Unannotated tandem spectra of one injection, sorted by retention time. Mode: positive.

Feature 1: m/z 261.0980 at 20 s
MAIN PEAKS (above 20% of base peak): 108.9605; 138.9719; 153.9854; 182.9643; 183.9656 | OTHER PEAKS (below 20%): 109.9696; 110.9856; 139.9752; 140.9807; 154.9911

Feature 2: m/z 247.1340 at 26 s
MAIN PEAKS (above 20% of base peak): 118.0868; 128.0981; 143.1213; 172.1181; 173.1251; 173.1329; 203.1388 | OTHER PEAKS (below 20%): 130.0889; 155.1206; 188.1141

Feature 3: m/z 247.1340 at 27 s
MAIN PEAKS (above 20% of base peak): 100.0754; 173.1279 | OTHER PEAKS (below 20%): 100.0426; 112.0998; 124.0800; 125.0353; 155.0964; 172.1082; 186.1396; 229.1243

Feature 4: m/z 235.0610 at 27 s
MAIN PEAKS (above 20% of base peak): 56.0503; 86.0612; 102.0538; 114.0552; 132.0677 | OTHER PEAKS (below 20%): 74.0618; 118.0861; 118.0929; 130.0674; 133.0611

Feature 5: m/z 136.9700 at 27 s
MAIN PEAKS (above 20% of base peak): 62.9670; 78.0339; 80.9736; 92.0492; 94.0634; 109.0044 | OTHER PEAKS (below 20%): 80.9806; 93.0571; 93.0621; 110.0648

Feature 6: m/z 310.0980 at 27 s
MAIN PEAKS (above 20% of base peak): 104.1069; 127.0732; 184.0634 | OTHER PEAKS (below 20%): 85.0551; 99.0543; 124.0390; 128.0773; 130.0453; 139.1024; 185.0667

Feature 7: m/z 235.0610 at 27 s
MAIN PEAKS (above 20% of base peak): 74.0602; 102.0571; 114.0514; 114.0566; 114.0633; 116.1079; 132.0631; 132.0697 | OTHER PEAKS (below 20%): 86.0576; 104.1164

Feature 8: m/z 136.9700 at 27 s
MAIN PEAKS (above 20% of base peak): 78.0359; 80.9754; 92.0501; 93.0573; 94.0639 | OTHER PEAKS (below 20%): 78.0301; 80.0511; 93.0641; 110.0554; 120.0465

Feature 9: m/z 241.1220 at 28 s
MAIN PEAKS (above 20% of base peak): 84.0802; 110.0716; 128.1088; 196.0985 | OTHER PEAKS (below 20%): 58.0638; 83.0614; 84.0861; 136.0533; 144.1029; 213.1655

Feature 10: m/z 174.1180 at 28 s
MAIN PEAKS (above 20% of base peak): 98.0964 | OTHER PEAKS (below 20%): 59.0486; 70.0656; 79.0543; 81.0695; 96.0822; 99.0990; 114.0912; 116.1074; 156.1381

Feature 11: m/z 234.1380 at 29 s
MAIN PEAKS (above 20% of base peak): 98.0953; 101.0562; 101.0653; 116.1074; 156.1368; 174.1484 | OTHER PEAKS (below 20%): 96.0801; 98.1018; 110.0786; 114.0902

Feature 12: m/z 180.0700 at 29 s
MAIN PEAKS (above 20% of base peak): 120.0818; 134.0959; 135.1044 | OTHER PEAKS (below 20%): 79.0537; 121.0900; 122.0959; 136.1108; 137.0840; 138.0959; 162.0917

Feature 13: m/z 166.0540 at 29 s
MAIN PEAKS (above 20% of base peak): 120.0823; 121.0881 | OTHER PEAKS (below 20%): 94.0701; 106.0650; 107.0734; 109.0762; 122.1007; 148.0705; 148.0785; 151.0682

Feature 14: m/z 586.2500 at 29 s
MAIN PEAKS (above 20% of base peak): 244.1552; 568.2579 | OTHER PEAKS (below 20%): 245.1543; 262.1641; 406.2030; 406.2212; 551.2591; 568.2962; 569.2584; 569.2756

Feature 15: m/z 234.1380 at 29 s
MAIN PEAKS (above 20% of base peak): 96.0813; 98.0951; 98.1031; 101.0588; 114.0893; 156.1401; 174.1548 | OTHER PEAKS (below 20%): 79.0532; 116.1050; 174.1454

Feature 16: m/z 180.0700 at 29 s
MAIN PEAKS (above 20% of base peak): 106.0663; 120.0793; 121.0872; 122.0969; 134.0931; 134.1005; 135.1034 | OTHER PEAKS (below 20%): 120.0876; 135.1133; 136.1127

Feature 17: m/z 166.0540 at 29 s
MAIN PEAKS (above 20% of base peak): 120.0811; 121.0875 | OTHER PEAKS (below 20%): 65.0409; 79.0597; 92.0572; 106.0647; 107.0717; 122.0914; 149.0431; 150.0851

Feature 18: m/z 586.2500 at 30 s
MAIN PEAKS (above 20% of base peak): 244.1538; 568.2594 | OTHER PEAKS (below 20%): 226.1401; 226.1519; 245.1664; 262.1663; 406.2010; 406.2167; 550.2507; 569.2645

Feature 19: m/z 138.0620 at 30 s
MAIN PEAKS (above 20% of base peak): 79.0597; 93.0709; 94.0638; 94.0691; 95.0697; 95.0757 | OTHER PEAKS (below 20%): 81.0613; 108.0813; 123.0671; 123.0748

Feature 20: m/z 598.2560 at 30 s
MAIN PEAKS (above 20% of base peak): 436.2245; 437.2248 | OTHER PEAKS (below 20%): 172.1484; 173.1514; 187.0384; 233.1616; 265.0871; 301.1570; 463.2113; 504.6850

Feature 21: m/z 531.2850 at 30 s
MAIN PEAKS (above 20% of base peak): 226.1434; 244.1529; 252.1404; 262.1669; 270.1534; 288.1611 | OTHER PEAKS (below 20%): 208.1315; 372.1831; 390.1935; 477.2865

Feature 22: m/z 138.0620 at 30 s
MAIN PEAKS (above 20% of base peak): 77.0346; 79.0522; 92.0464; 94.0633; 94.0702; 95.0709; 96.0825; 108.0810; 122.0634; 123.0683

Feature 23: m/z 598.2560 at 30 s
MAIN PEAKS (above 20% of base peak): 172.1468; 301.1505; 436.2220; 436.2389 | OTHER PEAKS (below 20%): 181.1450; 265.0825; 301.1678; 437.2235; 499.0834; 580.2747

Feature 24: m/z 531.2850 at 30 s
MAIN PEAKS (above 20% of base peak): 226.1431; 244.1560; 252.1401; 262.1645; 270.1503; 288.1626; 477.2801 | OTHER PEAKS (below 20%): 178.1241; 390.1932; 459.2682

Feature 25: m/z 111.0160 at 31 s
MAIN PEAKS (above 20% of base peak): 94.0292 | OTHER PEAKS (below 20%): 53.0027; 55.0561; 68.0245; 71.0164; 76.0174; 85.0363; 96.0276; 109.0234; 109.0289

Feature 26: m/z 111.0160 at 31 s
MAIN PEAKS (above 20% of base peak): 71.0184; 75.0141; 94.0296 | OTHER PEAKS (below 20%): 65.0335; 67.0191; 67.0539; 68.9981; 76.0236; 81.0302; 109.0298

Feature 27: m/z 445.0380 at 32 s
MAIN PEAKS (above 20% of base peak): 252.9995; 253.0117 | OTHER PEAKS (below 20%): 152.0773; 179.9498; 209.0101; 234.9969; 254.0100; 254.9812; 254.9996; 329.1357

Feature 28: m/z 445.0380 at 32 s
MAIN PEAKS (above 20% of base peak): 252.9942; 253.0036 | OTHER PEAKS (below 20%): 244.1606; 254.0001; 254.0151; 254.9879; 305.0833; 305.0963; 350.9996; 428.0733

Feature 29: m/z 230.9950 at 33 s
MAIN PEAKS (above 20% of base peak): 85.0297; 114.0545; 132.0657; 214.1454 | OTHER PEAKS (below 20%): 72.0410; 72.0448; 83.0876; 88.0402; 114.0643; 115.0375

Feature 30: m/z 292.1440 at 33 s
MAIN PEAKS (above 20% of base peak): 83.0881; 100.1128 | OTHER PEAKS (below 20%): 91.0551; 97.0329; 108.0506; 113.0622; 144.0745; 155.0714; 180.8692; 275.1623

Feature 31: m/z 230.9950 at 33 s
MAIN PEAKS (above 20% of base peak): 114.0538; 132.0637; 132.0702; 214.1441 | OTHER PEAKS (below 20%): 55.0571; 72.0452; 72.0514; 83.0871; 85.0271; 114.0601

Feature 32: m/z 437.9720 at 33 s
MAIN PEAKS (above 20% of base peak): 130.9788; 201.9882; 201.9998; 203.0000; 246.9933; 258.1321 | OTHER PEAKS (below 20%): 115.9651; 174.9958; 245.9869; 276.1480

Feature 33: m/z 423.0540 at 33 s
MAIN PEAKS (above 20% of base peak): 213.0073; 231.0176; 244.1545; 406.2068 | OTHER PEAKS (below 20%): 154.9653; 187.0262; 187.0352; 226.1493; 232.0173; 329.0186

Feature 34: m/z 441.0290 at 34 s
MAIN PEAKS (above 20% of base peak): 205.0034; 248.9876 | OTHER PEAKS (below 20%): 92.9717; 118.9630; 144.9479; 156.9813; 177.0101; 190.9447; 275.0778; 411.8996

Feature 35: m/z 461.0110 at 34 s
MAIN PEAKS (above 20% of base peak): 268.9757; 269.9812 | OTHER PEAKS (below 20%): 180.9977; 184.0814; 215.0522; 270.1513; 360.7726; 425.2010; 444.2054; 444.2414

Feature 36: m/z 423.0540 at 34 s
MAIN PEAKS (above 20% of base peak): 187.0300; 213.0091; 231.0174; 244.1546; 406.2051 | OTHER PEAKS (below 20%): 110.9760; 133.0163; 154.9671; 232.0230; 262.1657

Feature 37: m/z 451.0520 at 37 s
MAIN PEAKS (above 20% of base peak): 244.1549; 259.0179 | OTHER PEAKS (below 20%): 147.0710; 172.1424; 178.1245; 242.9983; 244.1653; 259.0314; 262.1594; 262.1723

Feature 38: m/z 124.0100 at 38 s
MAIN PEAKS (above 20% of base peak): 78.0327; 78.0404; 80.0490 | OTHER PEAKS (below 20%): 52.0188; 79.0412; 80.0301; 81.0527; 94.0285; 106.0300; 122.0206

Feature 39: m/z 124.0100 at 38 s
MAIN PEAKS (above 20% of base peak): 78.0348; 80.0494 | OTHER PEAKS (below 20%): 51.0246; 60.9849; 79.0257; 79.0407; 80.0567; 81.0478; 94.0694; 106.0273

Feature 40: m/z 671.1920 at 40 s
MAIN PEAKS (above 20% of base peak): 671.1989 | OTHER PEAKS (below 20%): 268.9770; 435.9525; 445.0579; 480.0262; 513.7603; 547.1827; 557.8176; 653.2049; 655.2152

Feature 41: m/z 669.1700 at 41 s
MAIN PEAKS (above 20% of base peak): 219.0782; 363.0968; 363.1130; 364.9735; 392.0292; 408.9623; 420.0373; 433.0019; 491.1489; 531.9227

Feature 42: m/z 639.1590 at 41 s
MAIN PEAKS (above 20% of base peak): 253.0085; 298.0889; 333.0659; 333.0839; 363.9569; 398.0556; 448.5390; 464.0487; 519.9911; 621.1657

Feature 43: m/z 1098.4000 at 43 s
MAIN PEAKS (above 20% of base peak): 1098.3948 | OTHER PEAKS (below 20%): 126.0615; 816.1384; 826.1638; 831.2157; 847.2837; 963.1088; 1080.3513; 1080.3827; 1081.3610

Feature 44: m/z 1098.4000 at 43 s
MAIN PEAKS (above 20% of base peak): 144.0644; 205.1089; 316.0652; 351.0164; 486.1748; 868.5015; 906.9830; 941.0323; 1080.3488; 1081.3864

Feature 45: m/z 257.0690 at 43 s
MAIN PEAKS (above 20% of base peak): 127.0723; 165.0893; 165.0972 | OTHER PEAKS (below 20%): 85.0521; 102.0599; 141.0767; 146.9251; 154.0119; 166.0947; 211.0917

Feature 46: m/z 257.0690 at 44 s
MAIN PEAKS (above 20% of base peak): 127.0734; 165.0820; 165.0885; 211.0948 | OTHER PEAKS (below 20%): 86.0347; 96.0487; 165.1010; 172.1428; 179.0393; 193.0877

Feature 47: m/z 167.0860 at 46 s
MAIN PEAKS (above 20% of base peak): 84.9596; 108.0424; 109.0751; 122.0589 | OTHER PEAKS (below 20%): 72.0542; 107.0664; 109.0835; 110.0648; 121.0494; 135.0528

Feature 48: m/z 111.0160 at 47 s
MAIN PEAKS (above 20% of base peak): 54.0420; 65.0404; 68.9968; 71.0130; 75.0102; 82.0592; 83.0498; 85.0296; 94.0262; 109.0329

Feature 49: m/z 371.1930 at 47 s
MAIN PEAKS (above 20% of base peak): 174.1464; 192.1603 | OTHER PEAKS (below 20%): 174.1665; 175.0608; 205.0591; 209.0551; 232.8797; 269.0911; 272.1244; 320.0996

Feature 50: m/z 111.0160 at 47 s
MAIN PEAKS (above 20% of base peak): 66.0398; 71.0128; 76.0215; 76.0243; 94.0286; 109.0306 | OTHER PEAKS (below 20%): 68.9981; 93.0413; 94.0368; 95.0132

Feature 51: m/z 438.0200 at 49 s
MAIN PEAKS (above 20% of base peak): 130.9796; 184.9885; 201.9949; 203.0007; 246.9915; 258.1395 | OTHER PEAKS (below 20%): 115.9537; 141.0077; 184.9978; 420.1845

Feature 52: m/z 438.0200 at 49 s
MAIN PEAKS (above 20% of base peak): 130.9760; 130.9815; 184.9886; 201.9955; 203.0005; 245.9895; 246.9912; 258.1313; 258.1428 | OTHER PEAKS (below 20%): 140.9999

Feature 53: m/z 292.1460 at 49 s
MAIN PEAKS (above 20% of base peak): 83.0853; 100.1117; 100.1197 | OTHER PEAKS (below 20%): 97.0280; 101.1155; 112.1147; 114.9772; 159.0900; 201.0473; 256.1575

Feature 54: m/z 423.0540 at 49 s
MAIN PEAKS (above 20% of base peak): 213.0093; 231.0182 | OTHER PEAKS (below 20%): 110.9794; 154.9662; 187.0266; 187.0415; 232.0312; 244.1577; 262.1673; 406.2103

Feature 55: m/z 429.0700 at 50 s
MAIN PEAKS (above 20% of base peak): 237.0341 | OTHER PEAKS (below 20%): 166.0450; 211.0076; 217.0359; 219.0175; 219.0266; 219.0383; 237.9569; 238.0448; 393.0536

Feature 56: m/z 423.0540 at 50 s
MAIN PEAKS (above 20% of base peak): 213.0086; 231.0182 | OTHER PEAKS (below 20%): 110.9754; 154.9658; 187.0294; 232.0198; 244.1475; 244.1603; 329.0193; 406.2204

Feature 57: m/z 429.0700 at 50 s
MAIN PEAKS (above 20% of base peak): 237.0324 | OTHER PEAKS (below 20%): 141.9691; 160.9816; 160.9932; 208.0793; 219.0225; 219.0331; 229.1232; 238.0264; 238.0540

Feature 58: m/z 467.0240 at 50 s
MAIN PEAKS (above 20% of base peak): 170.9524; 253.0088; 274.9889; 449.0304 | OTHER PEAKS (below 20%): 182.9445; 215.0445; 237.0330; 293.0004; 345.0615; 391.0102

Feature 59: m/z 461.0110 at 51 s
MAIN PEAKS (above 20% of base peak): 268.9742 | OTHER PEAKS (below 20%): 194.9424; 215.0597; 216.0605; 240.9305; 250.9583; 252.1447; 269.9686; 269.9793; 389.6512

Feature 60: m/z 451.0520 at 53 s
MAIN PEAKS (above 20% of base peak): 244.1553; 259.0115; 259.0241 | OTHER PEAKS (below 20%): 226.1462; 237.0419; 260.0193; 262.1672; 273.1064; 416.1943; 434.2080

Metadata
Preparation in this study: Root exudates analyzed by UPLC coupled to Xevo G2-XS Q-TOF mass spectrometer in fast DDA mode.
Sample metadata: run type: pooled QC
Study: CoverCrop RootExudates LCMS/MS DDA
MassIVE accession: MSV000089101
